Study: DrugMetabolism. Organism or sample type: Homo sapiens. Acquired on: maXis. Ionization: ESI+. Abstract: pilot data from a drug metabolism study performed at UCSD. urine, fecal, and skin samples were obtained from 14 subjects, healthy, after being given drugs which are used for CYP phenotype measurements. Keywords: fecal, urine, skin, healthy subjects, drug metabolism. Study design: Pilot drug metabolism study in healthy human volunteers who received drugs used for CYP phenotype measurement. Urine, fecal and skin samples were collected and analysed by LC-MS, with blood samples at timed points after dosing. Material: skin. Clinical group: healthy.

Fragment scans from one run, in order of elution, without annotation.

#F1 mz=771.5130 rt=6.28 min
771.5110 100%; 117.0868 30%; 215.1412 28%; 769.6711 27%; 186.1215 23%; 505.3366 21%; 273.1889 20%; 175.1320 17%; 621.4172 16%; 235.1572 16%; 206.1360 14%; 447.2932 14%; 563.3720 13%; 389.2566 13%; 244.1648 11%; 445.2740 11%; 679.4656 11%; 233.1744 11%; 737.5010 10%; 214.1382 9%; 166.1260 9%; 680.4598 9%; 619.4052 9%; 101.0930 9%; 115.0725 9%; 769.5973 8%; 691.4935 8%; 768.5712 8%; 677.4444 8%; 735.4908 8%; 87.0376 7%; 564.3934 7%; 448.2978 7%; 264.1817 7%; 545.3686 6%; 99.0748 6%.

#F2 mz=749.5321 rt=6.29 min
117.0856 100%; 233.1726 96%; 108.0810 89%; 203.1225 87%; 747.5410 84%; 175.1346 73%; 204.1567 61%; 745.5258 55%; 99.0790 52%; 215.1478 48%; 115.0801 46%; 423.3651 46%; 746.5854 46%; 747.4249 46%; 167.0963 41%; 177.1193 41%; 234.1749 40%; 349.2545 40%; 367.2254 40%; 367.2758 39%; 659.9175 38%; 224.1659 37%; 682.3591 37%; 734.6965 37%; 153.0905 35%; 338.2374 35%; 621.4487 35%; 641.3712 35%; 81.0631 34%; 243.1528 34%; 289.1713 34%; 387.2368 34%; 664.0455 34%; 745.8437 34%; 747.6161 34%; 271.1872 33%.

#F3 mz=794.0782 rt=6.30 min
233.1736 100%; 117.0887 68%; 137.1068 54%; 175.1321 50%; 349.2636 47%; 792.5216 47%; 195.1461 46%; 262.1945 46%; 87.0387 41%; 367.2749 38%; 641.4351 30%; 354.2295 28%; 337.1225 27%; 365.1258 27%; 224.1682 26%; 292.2224 26%; 262.2557 25%; 397.3517 25%; 622.4086 25%; 115.0700 25%; 447.3433 25%; 322.7260 24%; 166.1239 23%; 584.3950 23%; 267.1771 23%; 305.8709 23%; 791.2158 23%; 108.0818 22%; 467.3157 22%; 273.1940 21%; 283.2682 21%; 756.5769 21%; 170.1319 21%; 416.3623 21%; 752.0541 20%; 249.1713 19%.

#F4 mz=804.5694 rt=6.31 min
244.1669 100%; 215.1436 85%; 186.1222 58%; 175.1307 52%; 117.0871 50%; 273.1897 46%; 505.3349 39%; 233.1727 37%; 159.1375 36%; 291.2232 34%; 99.0745 31%; 447.2902 30%; 563.3728 30%; 302.2068 30%; 801.6005 29%; 81.0259 27%; 640.5633 25%; 313.2046 25%; 804.5811 25%; 389.2405 24%; 390.2487 24%; 737.5024 24%; 679.4597 23%; 621.4206 23%; 302.7090 23%; 185.1090 22%; 331.2270 21%; 802.5458 20%; 622.5422 19%; 115.0715 18%; 271.2136 18%; 365.1462 18%; 137.1052 17%; 801.0324 17%; 801.5369 17%; 272.1774 16%.

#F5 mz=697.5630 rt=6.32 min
697.5617 100%; 695.5450 32%; 695.4740 8%; 411.4143 7%; 215.0270 7%; 545.4161 6%; 602.0231 6%; 99.0738 6%; 372.1117 6%; 471.4068 6%; 97.0599 6%; 694.6400 5%; 206.1968 5%; 273.1780 5%; 210.0592 5%; 386.1909 5%; 401.2281 5%; 678.5823 5%; 694.5999 5%; 95.0794 5%; 343.1812 5%; 355.2654 5%; 693.9358 5%; 694.5687 5%; 119.0730 5%; 227.0567 5%; 413.2841 5%; 448.0308 5%; 694.4724 5%; 695.3033 5%; 131.0499 4%; 289.1922 4%; 293.1996 4%; 633.8657 4%; 132.0927 4%; 179.0994 4%.

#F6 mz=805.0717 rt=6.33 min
175.1307 100%; 273.1845 100%; 244.1654 87%; 186.1222 75%; 302.2072 72%; 215.1431 67%; 447.2947 36%; 157.1189 35%; 679.4614 34%; 117.0876 33%; 505.3356 33%; 563.3711 32%; 737.4961 30%; 115.0721 30%; 233.1721 28%; 272.1773 27%; 795.5461 27%; 621.4146 24%; 206.1381 23%; 389.2590 23%; 185.1166 22%; 331.2257 21%; 101.0917 20%; 157.1020 19%; 680.4594 19%; 738.5039 18%; 159.1346 18%; 561.3571 18%; 99.0770 17%; 214.1313 16%; 291.2153 16%; 801.0336 15%; 309.2262 15%; 485.3137 15%; 331.7296 13%; 365.1381 13%.

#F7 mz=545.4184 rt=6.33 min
545.4165 100%; 261.1448 42%; 543.3607 7%; 171.1374 6%; 249.1853 5%; 81.0254 5%; 416.7457 5%; 425.7818 4%; 429.3652 4%; 262.1379 4%; 496.8408 4%; 377.1841 4%; 84.0708 4%; 444.7856 4%; 542.4278 4%; 145.0986 4%; 185.1147 4%; 262.1892 4%; 543.4020 4%; 264.1710 3%; 341.2044 3%; 215.1226 3%; 277.2187 3%; 498.9902 3%; 506.3332 3%; 206.1239 3%; 507.4164 3%; 526.4335 3%; 527.4843 3%; 223.1513 3%; 407.3098 3%; 417.2687 3%; 366.1305 3%; 401.2747 3%; 475.3836 3%; 540.4244 3%.

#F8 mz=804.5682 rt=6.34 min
215.1439 100%; 117.0876 92%; 186.1224 79%; 244.1666 74%; 175.1305 73%; 273.1837 66%; 302.2094 54%; 679.4612 45%; 233.1736 45%; 99.0765 43%; 157.1004 42%; 563.3709 40%; 505.3348 39%; 447.2913 38%; 621.4173 37%; 331.2274 36%; 115.0703 36%; 185.1138 35%; 737.5090 34%; 389.2617 30%; 243.1567 27%; 795.5517 25%; 157.1212 22%; 206.1368 21%; 561.3696 20%; 159.1357 20%; 564.3870 20%; 214.1363 20%; 503.3181 20%; 448.3033 18%; 360.2527 18%; 800.5453 18%; 801.5563 18%; 291.2126 18%; 506.3356 17%; 101.0926 16%.

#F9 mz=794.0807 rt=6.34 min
175.1312 100%; 233.1735 64%; 117.0867 60%; 291.2160 49%; 204.1519 41%; 115.0718 37%; 166.1249 33%; 137.1042 32%; 101.0919 24%; 262.1941 24%; 349.2619 22%; 99.0769 22%; 108.0816 20%; 157.1194 17%; 159.1358 15%; 407.2993 14%; 87.0390 12%; 118.0892 11%; 176.1370 11%; 320.2403 10%; 251.1868 10%; 367.2713 10%; 173.1157 9%; 234.1805 9%; 792.5768 9%; 300.2206 9%; 195.1460 9%; 292.2221 9%; 483.3691 8%; 224.1664 8%; 291.7174 7%; 541.3919 7%; 215.1656 6%; 425.3101 6%; 484.3604 6%; 599.4385 6%.

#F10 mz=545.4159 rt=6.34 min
545.4171 100%; 261.1459 42%; 262.1485 10%; 163.1082 8%; 337.1064 6%; 81.0678 6%; 117.0832 5%; 177.1260 5%; 260.1227 5%; 156.0936 4%; 175.0666 4%; 507.4373 4%; 423.1902 4%; 543.2114 4%; 543.3055 4%; 233.1519 4%; 422.3611 4%; 249.0642 4%; 411.3735 4%; 115.0896 3%; 192.1082 3%; 313.1967 3%; 329.1734 3%; 81.0243 3%; 309.1003 3%; 341.2136 3%; 373.3153 3%; 400.2538 3%; 445.3826 3%; 427.1278 3%; 232.0973 3%; 365.3401 3%; 515.3417 3%; 354.0744 3%; 397.3533 3%; 298.3529 3%.

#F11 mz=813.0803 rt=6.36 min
813.0871 100%; 175.1307 43%; 811.5600 43%; 99.0767 33%; 117.0886 32%; 389.2532 29%; 505.3422 27%; 215.1408 27%; 809.5798 25%; 805.5541 24%; 418.2902 22%; 302.1947 21%; 653.5900 20%; 634.5692 19%; 273.1808 19%; 795.5626 19%; 680.4582 19%; 186.1299 18%; 652.5853 17%; 331.2561 17%; 563.3843 17%; 409.2678 17%; 365.1456 16%; 331.2315 16%; 447.2840 16%; 131.0667 15%; 291.2169 15%; 243.1609 14%; 159.1440 14%; 81.0220 13%.

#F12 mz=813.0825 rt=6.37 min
813.0781 100%; 186.1232 58%; 244.1636 47%; 679.4820 38%; 795.5364 35%; 273.1855 32%; 679.4591 32%; 621.4141 31%; 804.5683 29%; 117.0858 28%; 175.1273 28%; 157.1117 27%; 652.5908 26%; 811.5372 25%; 505.3303 24%; 737.4937 24%; 810.5444 24%; 389.2519 22%; 476.3355 21%; 634.5792 21%; 233.1793 19%; 503.3184 19%; 811.0968 19%; 149.0623 17%; 563.3789 16%; 273.7018 15%; 215.1476 15%; 647.4623 15%; 445.2664 15%.

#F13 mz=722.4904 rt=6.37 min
663.4550 100%; 607.3922 50%; 664.4549 46%; 551.3286 30%; 608.3939 22%; 685.4289 21%; 495.2678 17%; 439.2032 12%; 552.3306 11%; 665.4531 10%; 686.4384 7%; 327.0715 5%; 117.0870 5%; 175.1263 4%; 496.2672 4%; 720.5192 3%; 291.2143 3%; 440.2138 3%; 383.1404 3%; 553.3322 3%; 609.4005 3%; 423.3738 2%; 719.5550 2%; 719.5183 2%.

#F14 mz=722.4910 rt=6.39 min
663.4553 100%; 664.4570 47%; 607.3912 43%; 551.3276 36%; 495.2653 25%; 685.4380 19%; 608.3979 17%; 552.3313 13%; 439.2013 10%; 665.4587 8%; 686.4356 8%; 383.1389 6%; 496.2716 6%; 609.4025 6%; 440.2082 5%; 327.0782 3%; 553.3351 3%; 384.1412 2%; 166.1281 2%.

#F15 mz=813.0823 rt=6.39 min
813.0858 100%; 652.5894 56%; 679.4623 46%; 447.2915 42%; 273.1880 38%; 389.2538 35%; 302.2094 35%; 186.1215 30%; 331.2289 28%; 302.7062 27%; 505.3335 27%; 175.1289 26%; 563.3727 26%; 621.4126 26%; 795.5349 21%; 233.1761 21%; 737.5017 19%; 117.0885 18%; 152.0847 18%; 811.5591 18%; 173.1172 17%; 360.7540 17%; 418.2855 17%; 157.1062 17%; 360.2495 16%; 796.5417 16%; 634.5408 15%; 811.1279 15%.

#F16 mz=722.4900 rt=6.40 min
663.4536 100%; 664.4589 45%; 607.3920 41%; 551.3259 28%; 495.2663 25%; 608.3929 20%; 685.4376 19%; 552.3292 10%; 665.4660 10%; 439.2037 8%; 383.1381 7%; 496.2670 7%; 686.4390 6%; 609.3973 5%; 440.2082 4%; 553.3358 3%; 115.0681 2%.

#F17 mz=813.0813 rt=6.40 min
813.0771 100%; 652.5911 41%; 505.3350 34%; 389.2527 28%; 621.4252 27%; 273.1848 23%; 157.1025 22%; 795.5443 22%; 635.5804 20%; 809.5316 19%; 561.3606 19%; 563.3842 19%; 737.4905 19%; 329.1927 17%; 679.4588 17%; 186.1223 17%; 447.2969 16%; 563.3617 16%; 152.0771 16%; 677.4401 16%; 115.0714 14%; 185.1144 14%; 233.1735 14%; 756.6716 14%; 810.5845 14%; 267.1751 14%; 622.4161 14%; 777.5782 14%; 291.2172 14%; 805.0671 14%; 244.1672 13%; 389.7580 13%; 653.6049 13%.

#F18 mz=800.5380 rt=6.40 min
800.5358 100%; 186.1217 58%; 244.1647 46%; 175.1314 45%; 273.1870 42%; 447.2888 38%; 505.3341 37%; 389.2491 35%; 563.3751 34%; 117.0862 33%; 215.1434 31%; 621.4205 31%; 302.2093 28%; 157.1013 28%; 679.4631 26%; 233.1714 25%; 157.1186 22%; 737.5088 16%; 360.2499 15%; 99.0774 14%; 561.3629 14%; 798.5641 14%; 795.5438 14%; 797.6131 13%; 185.1117 13%; 680.4581 13%; 738.5085 13%; 81.0255 13%; 503.3233 12%; 619.4042 12%; 101.0919 12%; 448.2973 12%; 331.2310 12%; 291.2169 12%; 87.0386 12%; 115.0721 10%.

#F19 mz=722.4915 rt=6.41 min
663.4540 100%; 664.4569 46%; 607.3922 26%; 551.3283 21%; 685.4374 14%; 495.2678 14%; 665.4583 11%; 608.3939 10%; 552.3286 8%; 439.2039 6%; 496.2707 6%; 383.1422 4%; 686.4424 3%; 609.3981 3%.

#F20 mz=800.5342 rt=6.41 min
800.5336 100%; 186.1222 54%; 215.1452 48%; 447.2916 39%; 505.3315 39%; 302.2094 38%; 563.3755 37%; 117.0876 36%; 233.1749 31%; 175.1318 29%; 244.1666 29%; 679.4639 29%; 273.1880 23%; 621.4164 21%; 99.0761 19%; 157.1002 19%; 795.5396 18%; 389.2535 17%; 185.1155 16%; 797.6076 15%; 737.5062 14%; 503.3199 13%; 561.3601 12%; 302.7108 12%; 235.1620 11%; 390.2566 11%; 177.1187 11%; 622.4238 10%; 796.5452 10%; 387.2341 10%; 564.3889 10%; 360.2510 10%; 738.5014 10%; 429.2822 9%; 115.0709 9%; 680.4601 9%.

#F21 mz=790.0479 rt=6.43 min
233.1751 100%; 175.1304 97%; 117.0870 94%; 291.2160 72%; 137.1032 50%; 99.0774 49%; 204.1543 44%; 108.0819 40%; 262.1956 33%; 101.0924 30%; 115.0705 29%; 166.1245 29%; 663.4534 28%; 195.1474 28%; 483.3555 27%; 87.0395 25%; 124.0839 20%; 157.1205 19%; 607.3936 19%; 159.1336 16%; 349.2654 15%; 541.3907 15%; 309.2249 13%; 173.1149 13%; 599.4296 13%; 224.1661 12%; 345.2272 12%; 475.2886 11%; 787.5758 11%; 787.5335 11%; 367.2819 11%; 786.6155 10%; 287.1829 10%; 378.2910 10%; 229.1477 10%; 264.2038 9%.

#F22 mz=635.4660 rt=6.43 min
635.4731 100%; 337.1009 65%; 617.4610 62%; 633.4564 54%; 325.1971 42%; 618.4460 42%; 423.3533 33%; 109.0911 27%; 578.5194 22%; 223.0633 21%; 239.1707 21%; 315.0969 21%; 326.2060 21%; 196.1269 21%; 211.0893 21%; 381.2943 20%; 187.0508 19%; 245.1431 19%; 453.9610 19%; 572.4291 19%; 295.1578 18%; 323.1817 18%; 341.2854 18%; 632.4213 18%; 111.0743 18%; 177.1090 17%; 186.1533 16%; 323.0796 16%; 251.1610 16%; 139.1124 15%; 311.3119 15%; 308.1638 14%; 355.1682 14%; 171.0993 13%; 237.1573 13%; 338.1051 13%.

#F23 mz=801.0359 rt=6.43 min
186.1223 100%; 801.0391 89%; 175.1298 61%; 447.2899 61%; 273.1887 56%; 117.0865 51%; 244.1665 49%; 679.4609 43%; 215.1421 41%; 99.0778 35%; 389.2521 34%; 737.4994 34%; 797.6075 33%; 302.2104 31%; 621.4157 29%; 157.1220 28%; 235.1590 27%; 302.7105 26%; 563.3802 26%; 331.2316 24%; 206.1401 23%; 505.3401 23%; 115.0739 22%; 233.1730 19%; 795.5385 19%; 101.0915 18%; 313.1990 17%; 360.7599 16%; 738.5158 15%; 157.1008 15%; 622.4263 15%; 680.4628 15%; 291.2137 14%; 331.7298 12%; 561.3576 12%; 562.3540 12%.

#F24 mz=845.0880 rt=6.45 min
845.0796 100%; 841.9149 45%; 843.5782 43%; 842.5971 25%; 842.2537 23%; 175.1300 21%; 841.5850 21%; 841.6749 15%; 337.0996 14%; 843.5253 13%; 842.1271 11%; 215.1429 9%; 365.1424 9%; 157.1214 9%; 206.1444 8%; 652.6303 8%; 563.3766 7%; 749.6154 7%; 842.6484 7%; 370.0219 7%; 678.4476 7%; 736.4746 7%; 234.8293 7%; 470.2775 7%; 842.5418 7%; 804.3802 7%; 181.1093 6%; 605.4669 6%; 711.4652 6%; 837.3248 6%; 117.0947 6%; 271.1822 6%; 358.2638 6%; 793.5693 6%; 123.0475 6%; 331.2272 6%.

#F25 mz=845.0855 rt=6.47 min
845.0786 100%; 843.5785 59%; 842.6015 13%; 841.5746 12%; 841.9081 8%; 842.0905 7%; 87.0387 6%; 291.2099 5%; 340.2150 4%; 842.7035 4%; 837.9711 4%; 679.4731 4%; 842.2353 4%; 186.1201 3%; 365.1362 3%; 534.8699 3%; 843.0402 3%; 425.3474 3%; 653.2882 3%; 843.1163 3%; 331.7306 3%; 765.0739 3%; 403.1606 3%; 435.3258 3%; 447.3433 3%; 157.1007 3%; 679.5936 3%; 145.0996 3%; 775.0793 3%; 118.0885 2%; 231.0363 2%; 246.8807 2%; 263.2621 2%; 366.1394 2%; 843.4233 2%; 383.2384 2%.

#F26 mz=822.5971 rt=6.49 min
175.1303 100%; 233.1735 64%; 117.0871 36%; 166.1244 34%; 137.1028 32%; 115.0695 32%; 291.2192 27%; 108.0820 26%; 262.1978 24%; 157.1183 20%; 320.2386 16%; 99.0748 14%; 159.1353 12%; 820.5764 12%; 101.0926 12%; 349.2601 12%; 347.2409 12%; 87.0396 11%; 204.1514 11%; 657.4734 11%; 291.7209 10%; 195.1457 10%; 405.2820 10%; 523.3815 8%; 407.2987 8%; 133.0829 8%; 463.3165 8%; 177.1400 8%; 484.3656 7%; 715.5151 7%; 425.3076 7%; 118.0932 7%; 309.2241 7%; 173.1169 7%; 341.1971 6%; 795.5518 6%.

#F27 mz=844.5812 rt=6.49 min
844.5794 100%; 842.1019 11%; 842.5981 8%; 841.5916 7%; 843.0551 5%; 841.9047 5%; 842.2517 4%; 563.3801 3%; 499.3320 3%; 505.3291 3%; 195.1483 3%; 500.3407 2%; 841.5305 2%; 575.4922 2%; 175.1308 2%; 664.6074 2%; 302.1961 2%; 389.2354 2%; 447.2882 2%; 273.1882 2%; 365.1466 1%; 157.1121 1%; 564.3631 1%; 718.1673 1%; 842.9321 1%; 621.4219 1%; 433.2771 1%; 166.1035 1%; 795.5368 1%; 185.1123 1%; 765.8895 1%; 842.8069 1%; 101.0883 1%; 679.4650 1%; 310.2043 1%.

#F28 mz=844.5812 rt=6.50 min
844.5816 100%; 842.6052 5%; 841.5938 4%; 842.1042 4%; 842.2545 2%; 365.1359 2%; 273.1894 2%; 186.1199 2%; 157.1211 2%; 841.0925 1%; 499.3449 1%; 840.5811 1%; 215.1622 1%; 235.1598 1%; 101.0916 1%; 117.0879 1%; 797.5515 1%; 244.1676 1%; 331.2297 1%; 679.4609 1%; 842.4483 1%; 795.5374 1%; 175.1329 1%; 841.8956 1%; 366.1418 1%; 177.1193 1%; 233.1812 1%; 156.0838 1%; 360.2521 1%; 447.2954 1%; 505.3476 1%; 173.1202 1%; 255.1470 1%; 264.1824 1%; 307.2598 1%; 371.2419 1%.

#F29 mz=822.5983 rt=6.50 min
175.1315 100%; 233.1734 83%; 117.0868 71%; 262.1950 49%; 108.0814 42%; 204.1531 42%; 291.2170 35%; 166.1241 33%; 195.1491 29%; 157.1192 27%; 115.0692 26%; 137.1040 25%; 101.0928 23%; 159.1349 22%; 320.2375 19%; 176.1386 16%; 87.0380 16%; 231.1633 16%; 99.0769 14%; 483.3511 12%; 407.2990 12%; 367.2720 12%; 271.1974 11%; 309.2314 11%; 599.4438 11%; 283.2070 10%; 715.5140 10%; 234.1766 9%; 349.2587 9%; 425.3129 9%; 101.0509 8%; 215.1608 8%; 224.1651 8%; 196.1483 7%; 327.9017 6%; 341.1925 6%.

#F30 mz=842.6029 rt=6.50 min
842.6052 100%; 679.4675 98%; 244.1653 58%; 499.3365 57%; 841.0906 56%; 186.1221 55%; 175.1336 51%; 621.4130 49%; 99.0784 47%; 117.0865 44%; 233.1717 35%; 389.2614 32%; 840.6031 32%; 839.6076 31%; 309.2279 29%; 365.1317 28%; 101.0909 27%; 206.1358 27%; 839.1693 25%; 619.4099 24%; 505.3448 23%; 302.2069 22%; 795.5314 22%; 87.0402 21%; 308.7390 20%; 561.3682 20%; 401.4046 20%; 680.4656 20%; 737.4930 20%; 343.2170 19%; 840.6675 19%; 313.2063 18%; 831.6177 18%; 838.5749 18%.

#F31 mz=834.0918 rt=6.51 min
244.1653 100%; 186.1225 79%; 273.1856 79%; 117.0871 60%; 175.1311 59%; 215.1450 56%; 157.1182 51%; 99.0759 45%; 447.2959 44%; 679.4612 43%; 621.4194 42%; 505.3378 41%; 233.1754 39%; 302.2076 39%; 101.0916 38%; 830.0651 35%; 360.2494 33%; 563.3739 32%; 331.2268 30%; 302.7085 28%; 115.0712 27%; 503.3217 27%; 214.1355 27%; 389.2532 27%; 235.1607 26%; 795.5421 26%; 206.1358 23%; 830.5624 22%; 387.2335 21%; 737.5016 21%; 185.1143 20%; 159.1364 19%; 561.3657 18%; 81.0254 16%; 272.1766 16%; 680.4584 15%.

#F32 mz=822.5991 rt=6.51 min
117.0862 100%; 175.1310 95%; 233.1747 93%; 204.1510 73%; 291.2179 65%; 108.0814 55%; 137.1034 47%; 115.0713 41%; 262.1961 36%; 157.1218 32%; 101.0920 30%; 195.1482 29%; 349.2576 25%; 166.1270 21%; 271.2014 20%; 425.3139 19%; 224.1677 19%; 291.7205 18%; 367.2661 16%; 87.0380 15%; 407.3016 14%; 483.3489 14%; 159.1353 13%; 320.7402 13%; 99.0767 12%; 176.1356 12%; 309.2257 11%; 320.2302 11%; 231.1535 9%; 541.4053 9%; 599.4307 9%; 200.1237 9%; 167.1278 8%; 263.1963 8%; 133.0816 8%; 657.4772 7%.

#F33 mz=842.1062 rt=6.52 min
842.1058 100%; 244.1658 48%; 505.3353 44%; 365.1408 38%; 621.4138 34%; 447.3027 29%; 563.3831 29%; 795.5651 26%; 175.1351 24%; 679.4456 24%; 233.1712 22%; 499.3394 20%; 157.1201 20%; 302.2086 20%; 839.6281 20%; 738.5184 19%; 176.1332 18%; 499.3697 18%; 117.0846 17%; 622.4221 17%; 737.5107 16%; 445.2717 16%; 788.1694 15%; 223.0968 15%; 273.1954 15%; 836.5724 15%; 836.7603 15%.

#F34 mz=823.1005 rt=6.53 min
233.1745 100%; 175.1309 97%; 117.0871 83%; 291.2170 58%; 262.1953 49%; 204.1522 45%; 166.1251 42%; 115.0709 41%; 137.1034 39%; 87.0387 29%; 108.0820 26%; 157.1206 25%; 367.2685 24%; 101.0916 22%; 195.1495 21%; 99.0752 19%; 320.2394 17%; 349.2594 16%; 224.1686 14%; 425.3091 14%; 541.4015 12%; 159.1348 11%; 465.3395 11%; 599.4358 11%; 483.3545 10%; 407.3013 10%; 176.1340 9%; 231.1532 9%; 251.1829 8%; 291.7166 8%; 173.1149 8%; 234.1758 7%; 320.7419 7%; 292.2194 7%; 309.2262 7%; 118.0907 6%.

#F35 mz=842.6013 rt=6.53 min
842.6047 100%; 244.1633 52%; 563.3915 45%; 621.4169 45%; 679.4537 44%; 233.1679 43%; 215.1428 42%; 447.2888 41%; 841.0899 38%; 365.1396 38%; 737.5042 38%; 445.2816 34%; 99.0761 32%; 337.1037 32%; 186.1181 31%; 795.5437 30%; 117.0889 29%; 503.3206 25%; 505.3373 24%; 175.1289 23%; 839.6451 23%; 448.3084 22%; 185.1170 21%; 389.2487 21%; 738.4893 20%; 331.2107 19%; 235.1597 18%; 328.7529 18%; 840.1182 17%.

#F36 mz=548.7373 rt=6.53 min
108.0810 100%; 117.0876 59%; 175.1337 51%; 137.1042 44%; 115.0720 39%; 337.1045 29%; 157.1200 28%; 99.0741 26%; 166.1250 20%; 118.0920 16%; 233.1757 15%; 87.0379 14%; 204.1496 14%; 298.3538 13%; 251.1809 10%; 294.2763 8%; 506.1555 8%; 253.2474 7%; 88.0445 7%; 101.0909 7%; 176.1352 7%; 349.2432 7%; 231.1629 7%; 173.1208 7%; 181.1550 7%; 235.1615 7%; 245.1532 6%; 296.1848 6%; 312.2880 6%; 365.1121 6%; 367.2565 6%; 516.2760 6%; 546.4056 6%; 174.1818 6%; 261.8683 6%; 288.0350 6%.

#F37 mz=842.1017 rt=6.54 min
842.1020 100%; 621.4176 42%; 99.0761 41%; 186.1228 35%; 175.1322 34%; 505.3287 34%; 233.1727 33%; 795.5365 32%; 331.2214 30%; 157.1218 29%; 679.4563 26%; 561.3609 26%; 525.3561 25%; 563.3779 24%; 389.2550 23%; 157.1007 22%; 839.5950 21%; 115.0724 20%; 117.0829 20%; 796.5406 20%; 447.2914 19%; 737.5584 19%; 737.4957 19%; 306.2095 17%; 526.3601 17%; 739.4816 16%; 273.1869 16%; 448.2914 16%; 834.5793 16%.

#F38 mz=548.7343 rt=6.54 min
108.0814 100%; 117.0869 60%; 175.1302 58%; 137.1051 30%; 99.0761 18%; 233.1719 18%; 367.2706 15%; 115.0704 14%; 337.0991 14%; 291.1985 13%; 157.1192 12%; 166.1440 11%; 483.3477 11%; 118.0886 10%; 87.0396 9%; 173.1138 9%; 425.3257 9%; 349.2604 8%; 312.2990 8%; 195.1495 7%; 338.1115 7%; 546.4375 7%; 204.1526 7%; 546.4897 7%; 116.0836 7%; 367.0745 7%; 282.2863 6%; 525.9819 6%; 292.2219 6%; 494.0086 6%; 79.0569 6%; 545.3992 6%; 81.0690 6%; 221.0811 6%; 159.0997 5%; 234.0888 5%.

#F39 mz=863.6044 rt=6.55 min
186.1220 100%; 302.2143 63%; 244.1675 58%; 447.2971 49%; 679.4635 37%; 215.1417 36%; 273.1852 33%; 175.1279 32%; 101.0911 30%; 235.1589 29%; 505.3318 29%; 389.2636 26%; 853.5977 26%; 398.7847 26%; 563.3826 25%; 621.4117 24%; 737.5071 23%; 680.4559 21%; 859.5950 21%; 860.6154 20%; 206.1385 19%; 360.7487 19%; 561.3665 19%; 117.0861 18%; 622.4316 17%; 159.1352 16%; 448.2942 16%; 737.4698 16%; 418.2855 15%; 418.7999 15%; 677.4592 15%; 834.0943 15%; 197.1103 14%; 863.6005 14%; 99.0771 13%; 503.3150 13%.

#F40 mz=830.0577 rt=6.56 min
830.0565 100%; 186.1232 80%; 244.1653 78%; 273.1849 74%; 215.1431 67%; 505.3329 54%; 117.0871 53%; 389.2537 53%; 737.5021 51%; 233.1741 50%; 621.4167 48%; 447.2960 48%; 302.2092 47%; 679.4579 45%; 563.3790 45%; 157.1191 44%; 175.1314 43%; 331.2301 37%; 115.0710 34%; 101.0924 29%; 680.4645 27%; 99.0752 27%; 795.5410 27%; 561.3549 25%; 360.2511 24%; 445.2774 21%; 387.2343 20%; 735.4795 18%; 159.1336 16%; 503.3202 15%; 185.1124 15%; 262.1959 15%; 197.1139 14%; 619.4047 14%; 793.5340 13%; 487.3292 13%.
